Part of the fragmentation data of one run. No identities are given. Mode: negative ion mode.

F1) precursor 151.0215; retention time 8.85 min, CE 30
78.984 45
104.020 163
105.016 999
107.049 53
122.951 105
131.012 115

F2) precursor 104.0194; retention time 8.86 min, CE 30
65.545 612
72.084 999
82.210 597
98.684 748

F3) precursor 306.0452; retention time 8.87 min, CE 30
130.017 104
131.012 177
154.991 70
173.026 180
174.024 919
175.019 999
181.008 87
201.013 56
218.031 48
220.983 108
244.029 112
245.023 53
261.040 67
262.039 199
263.035 113
287.039 272
288.033 591
289.032 232

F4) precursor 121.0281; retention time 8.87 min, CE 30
53.234 75
105.522 75
121.028 999

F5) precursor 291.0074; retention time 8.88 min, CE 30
130.017 206
131.012 118
166.992 165
186.997 999
188.000 46
202.993 49
207.004 405
210.982 106
218.031 64
227.011 139
230.988 86
244.029 40
245.023 46

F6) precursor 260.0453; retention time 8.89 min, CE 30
129.020 547
130.017 999
131.012 293
154.992 105
174.998 93
216.039 101
217.033 271
218.031 82
242.034 68
243.030 130
260.046 84

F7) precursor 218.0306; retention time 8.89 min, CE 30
68.994 6
86.008 24
87.005 67
112.984 26
130.017 7
131.012 15
132.990 7
144.031 8
145.028 6
152.996 9
170.986 13
172.027 13
173.025 29
178.990 7
198.982 22
200.019 21
201.016 12
218.031 999

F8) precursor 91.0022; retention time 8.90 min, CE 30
52.205 206
70.105 999
81.463 230

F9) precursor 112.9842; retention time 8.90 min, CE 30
68.994 999
112.984 50

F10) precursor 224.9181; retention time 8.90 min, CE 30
68.879 12
72.934 13
75.891 14
111.005 17
118.025 14
160.954 41
164.996 35
185.002 13
187.871 31
204.988 143
224.917 999

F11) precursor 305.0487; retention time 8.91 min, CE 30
130.015 190
131.012 119
154.991 140
173.027 468
174.024 999
175.019 439
181.008 287
201.013 131
218.031 69
220.983 222
224.997 72
244.026 111
244.983 73
261.044 109
262.039 176
286.041 138
287.039 535
288.034 368

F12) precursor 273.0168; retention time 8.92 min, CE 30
87.007 140
94.982 98
129.020 143
149.001 117
166.992 105
169.007 999
180.990 119
189.014 339
192.992 129
204.991 90
209.022 123
212.999 191
232.986 207
252.990 118

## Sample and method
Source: Homo sapiens
MS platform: Agilent 6545 QTOF
Genotype: KDM2B knockdown (shKDM2B)
Strain: MDA-MB-231
Material: breast cancer cells
Extract: 80% methanol
Sample: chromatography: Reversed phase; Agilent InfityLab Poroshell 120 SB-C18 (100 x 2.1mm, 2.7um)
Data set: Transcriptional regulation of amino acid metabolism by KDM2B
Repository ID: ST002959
